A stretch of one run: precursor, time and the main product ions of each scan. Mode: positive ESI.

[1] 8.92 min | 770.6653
339.290; 0.164 / 397.344; 0.058 / 471.381; 0.139 / 523.470; 0.050
628.548; 0.037 / 629.545; 0.604 / 688.577; 0.046 / 735.626; 0.365
753.633; 0.655 / 770.656; 1.000

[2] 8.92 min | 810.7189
519.441; 0.093 / 521.454; 0.336 / 523.470; 0.320 / 537.446; 0.315
547.467; 0.096 / 549.486; 0.430 / 551.500; 0.195 / 775.678; 0.082
793.689; 0.085 / 810.710; 1.000

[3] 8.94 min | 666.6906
59.063; 0.167 / 339.292; 0.313 / 341.301; 0.152 / 342.303; 0.075
367.318; 0.268 / 551.492; 0.165 / 608.634; 0.068 / 631.566; 1.000
648.659; 0.457 / 649.574; 0.149

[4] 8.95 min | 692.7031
59.063; 0.099 / 301.142; 0.079 / 341.303; 0.083 / 369.337; 0.070
413.266; 0.166 / 414.268; 0.246 / 577.520; 0.166 / 657.576; 0.157
675.593; 0.075 / 692.699; 1.000

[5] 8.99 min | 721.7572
311.259; 0.025 / 339.289; 0.211 / 340.293; 0.182 / 421.367; 0.180
422.371; 0.254 / 449.399; 0.024 / 450.401; 0.041 / 604.538; 0.041
686.616; 1.000 / 704.625; 0.162

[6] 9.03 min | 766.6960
88.114; 0.126 / 102.129; 0.072 / 339.290; 0.111 / 625.518; 1.000
646.647; 0.065 / 647.672; 0.062 / 660.674; 0.076 / 679.671; 0.078
749.703; 0.057 / 766.685; 0.507

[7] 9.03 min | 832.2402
221.084; 0.039 / 281.051; 0.074 / 341.017; 0.027 / 355.070; 0.220
415.036; 0.026 / 429.090; 0.038 / 503.109; 0.033 / 577.129; 0.017
691.656; 0.023 / 832.240; 1.000

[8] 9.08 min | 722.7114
59.063; 0.035 / 409.332; 0.043 / 423.349; 1.000 / 451.377; 0.112
522.522; 0.063 / 575.504; 0.035 / 603.535; 0.521 / 617.550; 0.039
687.618; 0.172 / 705.621; 0.076

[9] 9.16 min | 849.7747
549.470; 0.923 / 550.455; 1.000 / 564.490; 0.237 / 575.503; 0.366
576.498; 0.532 / 577.506; 0.683 / 578.495; 0.413 / 604.535; 0.282
831.736; 0.242 / 832.701; 0.162

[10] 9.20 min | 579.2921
301.141; 1.000 / 579.289; 0.166

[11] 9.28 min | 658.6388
360.352; 0.171 / 640.627; 1.000 / 658.643; 0.409

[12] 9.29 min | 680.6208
265.270; 0.016 / 292.300; 0.013 / 293.301; 0.026 / 495.268; 0.028
551.324; 0.039 / 607.387; 0.057 / 644.659; 0.021 / 662.670; 0.218
663.452; 0.179 / 680.620; 1.000

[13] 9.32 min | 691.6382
135.118; 0.026 / 137.133; 0.026 / 149.131; 0.041 / 177.163; 0.027
217.195; 0.032 / 271.242; 0.031 / 301.139; 0.310 / 327.303; 0.043
409.382; 0.218 / 413.265; 1.000

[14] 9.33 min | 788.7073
184.072; 1.000 / 491.409; 0.794 / 506.455; 0.536 / 517.422; 0.855
519.437; 0.461 / 534.488; 0.468 / 545.452; 0.985 / 547.467; 0.993
573.485; 0.445 / 771.648; 0.303

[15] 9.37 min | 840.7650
521.452; 0.059 / 549.486; 0.746 / 551.502; 1.000 / 566.487; 0.051
567.490; 0.088 / 577.516; 0.035 / 579.528; 0.069 / 805.724; 0.134
823.734; 0.193 / 840.759; 0.597

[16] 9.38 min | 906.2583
355.070; 0.102 / 429.087; 0.180 / 575.503; 0.064 / 589.514; 0.259
603.531; 0.174 / 606.520; 0.051 / 870.766; 0.072 / 871.767; 0.171
889.783; 0.076 / 906.258; 1.000

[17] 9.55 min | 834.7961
88.113; 0.159 / 521.456; 0.156 / 534.483; 0.101 / 535.489; 0.240
547.471; 0.140 / 549.486; 1.000 / 575.501; 0.456 / 577.513; 0.112
603.532; 0.168 / 817.737; 0.361

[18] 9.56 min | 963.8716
59.063; 0.008 / 88.114; 0.030 / 603.526; 0.014 / 604.535; 0.016
629.551; 0.009 / 646.545; 0.009 / 685.426; 0.009 / 888.629; 0.107
903.645; 0.311 / 963.861; 1.000

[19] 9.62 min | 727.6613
453.393; 0.104 / 454.394; 0.213 / 468.412; 0.092 / 481.426; 0.084
482.425; 0.185 / 510.460; 0.098 / 524.472; 0.102 / 538.490; 0.077
692.648; 0.263 / 727.666; 1.000

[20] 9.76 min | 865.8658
88.114; 0.085 / 521.454; 0.067 / 550.493; 0.041 / 565.491; 0.049
577.513; 0.046 / 578.521; 0.098 / 592.497; 0.057 / 778.767; 0.048
783.650; 0.043 / 865.862; 1.000

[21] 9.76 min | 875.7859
551.502; 0.359 / 564.507; 0.405 / 575.499; 0.486 / 576.502; 0.899
589.516; 0.461 / 590.517; 1.000 / 592.537; 0.338 / 593.510; 0.394
604.536; 0.421 / 858.726; 0.362

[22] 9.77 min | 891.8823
88.114; 0.213 / 522.521; 0.044 / 577.512; 0.045 / 578.522; 0.072
591.494; 0.048 / 592.500; 0.066 / 604.535; 0.060 / 804.779; 0.177
874.751; 0.044 / 891.879; 1.000

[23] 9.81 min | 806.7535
522.522; 0.310 / 523.526; 1.000 / 524.529; 0.957 / 534.459; 0.322
535.465; 0.453 / 536.472; 0.302 / 537.477; 0.342 / 541.535; 0.395
542.539; 0.400 / 788.775; 0.917

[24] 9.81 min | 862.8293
88.114; 0.491 / 549.486; 0.140 / 551.504; 0.031 / 563.458; 0.104
563.513; 0.072 / 575.501; 0.891 / 577.517; 0.477 / 589.482; 0.035
603.534; 1.000 / 845.729; 0.162

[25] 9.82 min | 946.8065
603.533; 0.888 / 604.537; 0.743 / 605.541; 0.812 / 619.526; 0.471
629.547; 0.568 / 631.562; 0.675 / 647.558; 1.000 / 657.580; 0.437
911.802; 0.996 / 929.811; 0.536

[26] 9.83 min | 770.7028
496.434; 0.102 / 497.443; 0.115 / 498.451; 0.091 / 523.458; 0.070
524.463; 0.089 / 525.467; 0.076 / 552.496; 0.074 / 553.497; 0.075
629.547; 0.240 / 770.697; 1.000

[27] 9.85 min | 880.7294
535.471; 0.285 / 579.505; 0.067 / 581.451; 0.057 / 593.518; 0.032
607.527; 0.036 / 609.486; 0.046 / 649.517; 0.050 / 798.659; 0.062
863.706; 0.107 / 880.736; 1.000

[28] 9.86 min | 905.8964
88.114; 0.075 / 102.129; 0.089 / 560.476; 0.071 / 603.532; 0.162
604.533; 0.314 / 605.535; 0.277 / 606.522; 0.203 / 823.673; 0.348
887.808; 0.099 / 905.890; 1.000

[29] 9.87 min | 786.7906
184.074; 0.685 / 236.237; 0.056 / 264.269; 1.000 / 402.410; 0.064
502.496; 0.836 / 530.526; 0.115 / 572.474; 0.047 / 768.757; 0.251
784.163; 0.050

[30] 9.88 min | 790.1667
184.071; 0.237 / 491.403; 0.164 / 517.423; 0.162 / 519.432; 0.290
521.456; 1.000 / 545.462; 0.195 / 547.462; 0.256 / 573.492; 0.265
605.544; 0.224 / 649.516; 0.293

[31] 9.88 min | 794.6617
494.428; 0.564 / 495.432; 0.554 / 521.451; 0.582 / 522.459; 0.973
523.462; 1.000 / 548.474; 0.371 / 549.479; 0.562 / 550.490; 0.400
551.493; 0.475 / 577.510; 0.449

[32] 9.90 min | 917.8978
88.114; 0.096 / 577.519; 0.134 / 578.521; 0.244 / 603.532; 0.175
604.534; 0.189 / 618.515; 0.158 / 619.531; 0.139 / 812.788; 0.100
900.770; 0.160 / 917.892; 1.000

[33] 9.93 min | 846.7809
546.459; 0.411 / 547.466; 0.664 / 548.474; 0.812 / 549.478; 0.826
573.487; 0.267 / 574.490; 0.835 / 575.493; 1.000 / 602.521; 0.280
603.525; 0.393 / 829.718; 0.430

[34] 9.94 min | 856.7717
533.455; 0.525 / 535.471; 0.422 / 547.470; 1.000 / 557.456; 0.307
559.471; 0.315 / 561.486; 0.339 / 585.486; 0.605 / 587.501; 0.280
838.798; 0.265 / 839.710; 0.508

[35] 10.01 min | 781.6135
482.426; 0.509 / 507.439; 0.542 / 508.444; 1.000 / 509.454; 0.514
510.458; 0.918 / 522.460; 0.662 / 536.474; 0.925 / 538.490; 0.681
550.490; 0.550 / 781.602; 0.490

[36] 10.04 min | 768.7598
183.174; 0.013 / 211.206; 0.030 / 239.237; 0.033 / 467.409; 0.084
495.439; 1.000 / 509.455; 0.023 / 523.470; 0.974 / 551.502; 0.634
579.533; 0.042 / 766.251; 0.020

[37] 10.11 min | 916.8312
88.114; 0.358 / 577.517; 0.038 / 603.534; 0.481 / 605.547; 0.016
617.508; 0.037 / 629.549; 0.054 / 631.563; 0.061 / 899.763; 0.068
913.896; 0.013 / 916.822; 1.000

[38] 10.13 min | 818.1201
495.440; 0.163 / 519.437; 0.364 / 545.463; 0.107 / 547.474; 0.408
549.486; 1.000 / 549.509; 0.140 / 573.476; 0.232 / 575.492; 0.165
577.501; 0.110 / 816.112; 0.124

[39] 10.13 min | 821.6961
521.453; 0.669 / 522.457; 0.810 / 547.469; 0.464 / 548.472; 0.628
549.484; 0.803 / 550.487; 1.000 / 575.500; 0.451 / 576.504; 0.683
578.519; 0.502 / 604.536; 0.362

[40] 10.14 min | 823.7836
522.459; 0.382 / 523.462; 0.648 / 524.467; 0.495 / 548.474; 0.227
549.480; 0.503 / 550.486; 0.865 / 551.493; 1.000 / 552.496; 0.819
577.509; 0.407 / 578.514; 0.460

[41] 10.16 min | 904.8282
88.114; 0.136 / 102.129; 0.111 / 577.516; 0.011 / 591.530; 0.051
603.529; 0.123 / 605.514; 0.011 / 605.544; 0.009 / 617.529; 0.008
617.551; 0.012 / 904.823; 1.000

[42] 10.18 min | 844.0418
521.451; 0.277 / 545.455; 0.241 / 547.472; 0.187 / 571.474; 0.094
573.486; 0.339 / 575.502; 1.000 / 577.509; 0.150 / 603.530; 0.097
809.691; 0.124 / 827.718; 0.156

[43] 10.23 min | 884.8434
549.485; 0.258 / 561.485; 0.921 / 563.501; 0.475 / 575.501; 1.000
585.485; 0.512 / 587.500; 0.210 / 599.501; 0.268 / 613.516; 0.508
615.532; 0.317 / 867.740; 0.520

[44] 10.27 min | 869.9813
233.191; 0.591 / 547.467; 1.000 / 549.509; 0.668 / 587.496; 0.921
599.498; 0.594 / 601.507; 0.888 / 601.533; 0.542 / 603.534; 0.630
613.611; 0.706 / 627.536; 0.666

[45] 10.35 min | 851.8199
550.490; 0.617 / 551.493; 1.000 / 552.496; 0.747 / 576.506; 0.258
577.510; 0.558 / 578.516; 0.705 / 579.524; 0.644 / 580.528; 0.544
605.540; 0.278 / 606.544; 0.283

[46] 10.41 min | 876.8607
575.501; 0.539 / 576.504; 0.976 / 577.507; 1.000 / 578.519; 0.463
579.523; 0.473 / 602.520; 0.317 / 603.527; 0.556 / 604.535; 0.769
605.538; 0.819 / 859.763; 0.330

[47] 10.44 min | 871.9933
339.287; 0.110 / 549.483; 0.374 / 573.484; 0.403 / 575.504; 0.269
589.514; 0.781 / 599.503; 0.134 / 601.517; 0.311 / 602.514; 0.084
603.534; 1.000 / 853.768; 0.215

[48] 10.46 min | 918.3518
88.114; 0.032 / 577.515; 0.012 / 601.514; 0.009 / 603.529; 0.013
612.883; 0.072 / 613.888; 0.717 / 614.894; 0.075 / 634.639; 0.007
918.347; 1.000

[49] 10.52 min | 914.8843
577.517; 0.080 / 589.516; 0.300 / 591.532; 0.124 / 601.516; 0.114
603.533; 0.580 / 615.532; 1.000 / 617.548; 0.157 / 629.549; 0.249
641.544; 0.076 / 897.785; 0.284

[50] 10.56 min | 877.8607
550.489; 0.059 / 575.500; 0.072 / 576.504; 0.141 / 577.514; 0.845
578.517; 1.000 / 603.529; 0.530 / 604.533; 0.752 / 605.549; 0.076
606.547; 0.164 / 860.772; 0.201

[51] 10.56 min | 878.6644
576.504; 0.064 / 577.515; 0.531 / 578.519; 1.000 / 579.521; 0.941
603.532; 0.225 / 604.535; 0.620 / 605.538; 0.658 / 606.551; 0.068
607.554; 0.077 / 861.777; 0.128

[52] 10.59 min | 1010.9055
88.114; 0.062 / 102.127; 0.073 / 577.495; 0.035 / 603.533; 0.063
604.515; 0.041 / 604.553; 0.024 / 617.553; 0.019 / 876.769; 0.026
950.697; 0.023 / 1010.897; 1.000

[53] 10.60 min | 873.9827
313.283; 0.198 / 549.490; 0.221 / 574.486; 0.249 / 575.506; 0.572
576.509; 0.277 / 577.518; 0.243 / 591.517; 0.397 / 591.540; 0.710
603.532; 1.000 / 786.578; 0.215

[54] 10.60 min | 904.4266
577.513; 0.044 / 578.521; 0.064 / 579.524; 0.040 / 603.531; 0.674
604.535; 1.000 / 605.537; 0.544 / 630.551; 0.050 / 631.557; 0.043
886.791; 0.051 / 887.795; 0.122

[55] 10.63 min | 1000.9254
88.113; 1.000 / 89.116; 0.164 / 116.143; 0.939 / 603.528; 0.059

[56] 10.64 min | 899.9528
575.504; 0.232 / 576.501; 0.244 / 577.514; 1.000 / 600.506; 0.178
601.518; 0.691 / 603.529; 0.491 / 627.535; 0.233 / 628.527; 0.110
629.549; 0.118 / 883.752; 0.129

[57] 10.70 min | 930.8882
578.520; 0.486 / 579.524; 0.459 / 604.536; 0.650 / 605.540; 0.685
629.546; 0.439 / 630.551; 0.933 / 631.554; 1.000 / 656.567; 0.330
657.570; 0.443 / 913.809; 0.723

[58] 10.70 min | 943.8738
592.537; 0.177 / 603.534; 0.197 / 604.537; 0.372 / 617.543; 0.116
618.553; 0.231 / 630.549; 0.218 / 643.562; 0.520 / 644.568; 1.000
656.564; 0.174 / 926.821; 0.359

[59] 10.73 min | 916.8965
589.516; 0.327 / 591.530; 0.442 / 603.530; 0.740 / 605.546; 0.160
615.533; 0.167 / 617.545; 1.000 / 629.547; 0.371 / 631.562; 0.322
643.562; 0.222 / 899.802; 0.293

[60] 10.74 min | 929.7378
578.520; 0.281 / 604.535; 0.424 / 605.547; 0.775 / 606.550; 1.000
627.532; 0.280 / 628.536; 0.495 / 629.547; 0.527 / 630.550; 0.796
656.567; 0.319 / 912.805; 0.570

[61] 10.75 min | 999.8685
88.113; 1.000 / 89.116; 0.099 / 605.551; 0.065 / 606.549; 0.083
982.855; 0.086

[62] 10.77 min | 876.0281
551.503; 0.051 / 575.502; 0.400 / 576.506; 0.690 / 577.516; 1.000
578.518; 0.116 / 579.537; 0.031 / 602.527; 0.065 / 603.530; 0.624
604.537; 0.341 / 605.546; 0.053

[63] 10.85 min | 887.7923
577.513; 0.055 / 579.540; 0.029 / 603.529; 0.202 / 604.540; 0.051
605.547; 0.381 / 631.568; 0.065 / 633.584; 0.028 / 869.781; 0.022
870.799; 0.017 / 887.801; 1.000

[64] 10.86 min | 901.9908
577.519; 0.138 / 578.522; 0.193 / 601.520; 0.175 / 602.521; 0.364
603.533; 1.000 / 604.536; 0.194 / 619.562; 0.103 / 628.540; 0.063
631.568; 0.061 / 884.776; 0.089

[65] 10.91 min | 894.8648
578.515; 0.289 / 579.523; 0.300 / 592.534; 0.740 / 593.540; 1.000
594.550; 0.738 / 595.554; 0.773 / 606.549; 0.597 / 607.555; 0.739
620.563; 0.382 / 621.569; 0.449

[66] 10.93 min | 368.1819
88.113; 1.000 / 89.118; 0.644 / 161.133; 0.128 / 189.163; 0.173
217.194; 0.111 / 219.204; 0.112 / 249.881; 0.119 / 259.245; 0.162
267.131; 0.165 / 351.220; 0.142

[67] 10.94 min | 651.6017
81.071; 0.019 / 175.148; 0.015 / 243.214; 0.017 / 273.260; 0.017
299.280; 0.014 / 363.323; 0.129 / 369.351; 0.293 / 375.322; 0.026
633.635; 0.018 / 651.601; 1.000

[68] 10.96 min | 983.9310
605.550; 0.266 / 606.553; 0.373 / 632.569; 0.365 / 656.569; 0.326
659.596; 0.280 / 660.599; 0.494 / 683.596; 0.425 / 684.599; 0.778
710.615; 0.273 / 966.854; 1.000

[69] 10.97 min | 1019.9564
369.350; 1.000 / 603.528; 0.077 / 631.567; 0.052 / 709.612; 0.084
731.665; 0.043 / 737.638; 0.037 / 737.702; 0.098 / 937.810; 0.122
991.875; 0.080 / 1008.906; 0.072

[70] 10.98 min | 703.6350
184.073; 0.194 / 301.288; 0.027 / 321.277; 0.015 / 335.291; 0.038
365.316; 0.015 / 367.332; 0.079 / 369.351; 0.146 / 415.349; 0.016
537.473; 0.018 / 703.633; 1.000

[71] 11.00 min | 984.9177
575.502; 0.131 / 603.533; 0.535 / 606.553; 0.138 / 660.599; 0.212
661.602; 0.232 / 683.590; 0.123 / 684.598; 0.150 / 685.610; 1.000
713.641; 0.151 / 967.859; 0.437

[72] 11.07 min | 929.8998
578.519; 0.098 / 603.530; 0.391 / 604.534; 0.567 / 605.543; 0.112
606.550; 0.198 / 629.548; 0.486 / 630.550; 1.000 / 631.564; 0.133
656.568; 0.084 / 912.808; 0.253

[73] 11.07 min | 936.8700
605.541; 0.041 / 606.543; 0.047 / 607.551; 0.048 / 633.578; 0.035
634.579; 0.064 / 635.580; 0.100 / 636.586; 0.108 / 637.594; 0.082
663.611; 0.028 / 936.865; 1.000

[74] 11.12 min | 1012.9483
604.534; 0.318 / 605.538; 0.255 / 631.556; 0.200 / 632.565; 0.203
685.601; 0.259 / 687.617; 0.228 / 711.623; 0.222 / 712.628; 0.732
713.631; 0.933 / 995.887; 1.000

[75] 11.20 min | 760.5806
161.132; 0.008 / 184.073; 0.206 / 257.225; 0.009 / 287.271; 0.013
301.285; 0.019 / 369.350; 0.419 / 381.351; 0.011 / 383.365; 0.098
743.665; 0.047 / 760.581; 1.000

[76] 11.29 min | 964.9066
578.512; 0.045 / 579.523; 0.042 / 663.614; 0.105 / 664.621; 0.129
665.621; 0.098 / 689.641; 0.038 / 690.634; 0.044 / 691.639; 0.061
692.652; 0.038 / 964.902; 1.000

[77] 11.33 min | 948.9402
537.486; 0.276 / 563.502; 0.478 / 565.517; 0.471 / 577.517; 0.311
591.533; 0.315 / 647.594; 0.318 / 649.610; 0.942 / 661.610; 0.800
675.625; 1.000 / 689.642; 0.575

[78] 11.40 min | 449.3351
59.063; 0.590 / 88.113; 0.033 / 102.124; 0.029 / 348.271; 0.043
362.168; 0.011 / 368.328; 0.011 / 449.338; 1.000

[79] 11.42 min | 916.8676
575.499; 0.468 / 577.510; 0.042 / 589.518; 0.052 / 591.531; 0.066
603.532; 1.000 / 605.552; 0.040 / 617.545; 0.533 / 629.547; 0.058
631.565; 0.053 / 899.812; 0.063

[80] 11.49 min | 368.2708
88.112; 1.000 / 89.116; 0.533 / 90.120; 0.103 / 95.084; 0.013
101.062; 0.013 / 226.111; 0.020 / 281.091; 0.030 / 281.195; 0.030
323.306; 0.040 / 368.270; 0.496

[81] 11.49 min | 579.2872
300.177; 0.013 / 301.138; 1.000 / 562.371; 0.012 / 579.289; 0.180

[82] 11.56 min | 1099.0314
102.127; 1.000 / 1095.464; 0.066

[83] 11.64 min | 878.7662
369.351; 0.143 / 551.499; 0.051 / 577.515; 0.692 / 578.521; 0.515
579.528; 1.000 / 603.532; 0.058 / 604.535; 0.217 / 605.544; 0.746
607.556; 0.040 / 861.778; 0.065

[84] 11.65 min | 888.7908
563.505; 0.018 / 577.514; 0.018 / 589.514; 0.338 / 589.589; 0.117
591.535; 0.027 / 601.519; 0.019 / 603.531; 0.169 / 617.553; 0.020
617.623; 0.109 / 888.798; 1.000

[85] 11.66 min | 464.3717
74.098; 0.640 / 102.127; 0.032 / 149.021; 0.038 / 316.022; 0.034
343.018; 0.111 / 391.284; 0.050 / 431.100; 0.026 / 447.110; 0.133
447.413; 0.053 / 464.367; 1.000

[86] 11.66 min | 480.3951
88.112; 0.987 / 89.115; 0.310 / 90.121; 0.034 / 167.993; 0.328
372.965; 0.070 / 397.232; 0.014 / 420.172; 0.030 / 462.252; 0.299
480.397; 1.000

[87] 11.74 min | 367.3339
88.114; 1.000 / 89.117; 0.353 / 280.091; 0.013 / 322.308; 0.022
367.336; 0.104

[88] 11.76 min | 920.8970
549.491; 0.032 / 577.516; 0.163 / 605.547; 0.048 / 619.575; 0.050
621.611; 0.739 / 633.582; 0.038 / 647.629; 1.000 / 649.641; 0.152
675.655; 0.052 / 903.867; 0.147

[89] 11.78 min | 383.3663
149.134; 0.057 / 157.100; 0.051 / 219.208; 0.058 / 229.196; 0.076
287.270; 0.105 / 301.142; 0.912 / 301.287; 0.232 / 313.291; 0.102
365.312; 0.125 / 383.367; 1.000

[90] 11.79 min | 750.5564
88.114; 0.079 / 135.114; 0.009 / 147.114; 0.018 / 189.166; 0.012
285.265; 0.011 / 367.333; 0.026 / 369.351; 0.384 / 370.360; 0.013
733.673; 0.023 / 750.553; 1.000

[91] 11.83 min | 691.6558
301.139; 0.115 / 411.963; 0.009 / 413.264; 0.375 / 550.486; 0.007
689.448; 0.007 / 691.656; 1.000

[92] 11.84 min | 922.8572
201.163; 0.015 / 367.335; 0.033 / 369.352; 0.060 / 577.520; 0.017
621.554; 0.067 / 623.573; 1.000 / 649.588; 0.597 / 651.607; 0.023
905.823; 0.019 / 922.853; 0.842

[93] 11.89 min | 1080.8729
667.556; 0.236 / 681.577; 0.249 / 703.657; 0.660 / 717.674; 0.576
729.660; 0.051 / 757.705; 0.118 / 781.701; 0.497 / 995.889; 0.241
1022.910; 1.000 / 1063.954; 0.828

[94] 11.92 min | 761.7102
184.073; 0.349 / 185.075; 0.048 / 367.334; 0.074 / 369.349; 0.114
393.372; 0.013 / 473.436; 0.058 / 759.152; 0.017 / 761.709; 1.000

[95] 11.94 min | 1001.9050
369.350; 0.012 / 623.573; 0.028 / 624.575; 0.028 / 649.585; 0.026
650.589; 0.045 / 674.599; 0.013 / 678.624; 0.014 / 701.625; 0.146
702.619; 0.386 / 1001.903; 1.000

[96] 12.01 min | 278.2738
98.976; 0.152 / 121.028; 0.029 / 149.022; 1.000 / 158.012; 0.368
159.009; 0.011 / 205.086; 0.262 / 218.033; 0.026 / 218.068; 0.047
243.125; 0.020 / 261.242; 0.018

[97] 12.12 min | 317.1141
88.114; 0.042 / 105.069; 0.022 / 142.088; 0.050 / 234.129; 0.024
256.969; 0.080 / 258.126; 0.034 / 282.244; 0.124 / 299.207; 0.046
300.192; 0.018 / 317.115; 1.000

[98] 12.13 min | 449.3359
59.064; 0.466 / 170.155; 0.006 / 232.984; 0.018 / 449.337; 1.000

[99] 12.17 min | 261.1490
88.109; 0.126 / 95.087; 0.262 / 98.974; 1.000 / 99.978; 0.224
140.002; 0.106 / 159.041; 0.226 / 160.001; 0.907 / 160.034; 0.454
201.083; 0.890 / 242.975; 0.559

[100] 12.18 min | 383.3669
163.148; 0.019 / 175.149; 0.019 / 189.165; 0.029 / 217.192; 0.018
271.237; 0.018 / 287.277; 0.033 / 301.140; 0.376 / 301.289; 0.121
313.291; 0.056 / 383.365; 1.000

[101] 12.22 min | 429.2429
89.116; 0.368 / 156.106; 0.649 / 165.093; 0.500 / 209.121; 0.751
295.197; 0.892 / 301.133; 0.676 / 324.960; 0.936 / 370.924; 1.000
383.315; 0.509 / 385.022; 0.510

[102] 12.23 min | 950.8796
367.333; 0.034 / 369.350; 0.041 / 595.542; 0.014 / 603.529; 0.034
623.575; 0.145 / 649.588; 0.795 / 651.529; 0.013 / 651.604; 0.722
677.630; 0.038 / 950.882; 1.000

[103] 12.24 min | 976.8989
369.348; 0.023 / 591.540; 0.019 / 621.562; 0.071 / 623.571; 0.046
649.586; 0.471 / 651.598; 0.072 / 675.605; 0.066 / 677.622; 0.251
703.651; 0.037 / 976.903; 1.000

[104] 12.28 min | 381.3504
60.084; 0.038 / 102.129; 1.000 / 103.132; 0.376 / 135.117; 0.017
149.023; 0.013 / 191.178; 0.015 / 229.196; 0.022 / 299.269; 0.047
311.276; 0.018 / 381.349; 0.306

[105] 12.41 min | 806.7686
184.073; 0.025 / 259.247; 0.018 / 369.350; 1.000 / 507.458; 0.023
535.479; 0.032 / 623.494; 0.068 / 747.485; 0.061 / 771.653; 0.018
789.739; 0.046 / 806.768; 0.576

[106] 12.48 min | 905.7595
577.512; 0.104 / 578.523; 0.140 / 603.534; 0.202 / 604.533; 0.508
605.542; 0.637 / 606.550; 1.000 / 623.503; 0.021 / 631.567; 0.076
632.563; 0.160 / 888.802; 0.052

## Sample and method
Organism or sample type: Homo sapiens
This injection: medium: delipidated serum DMEM; strain: HuH-7_Lok; genotype: non-targeting shRNA control; material: HuH-7_Lok liver cell line cells; dose: 200 µM oleate for 24 h; treatment: BSA-oleate
Project: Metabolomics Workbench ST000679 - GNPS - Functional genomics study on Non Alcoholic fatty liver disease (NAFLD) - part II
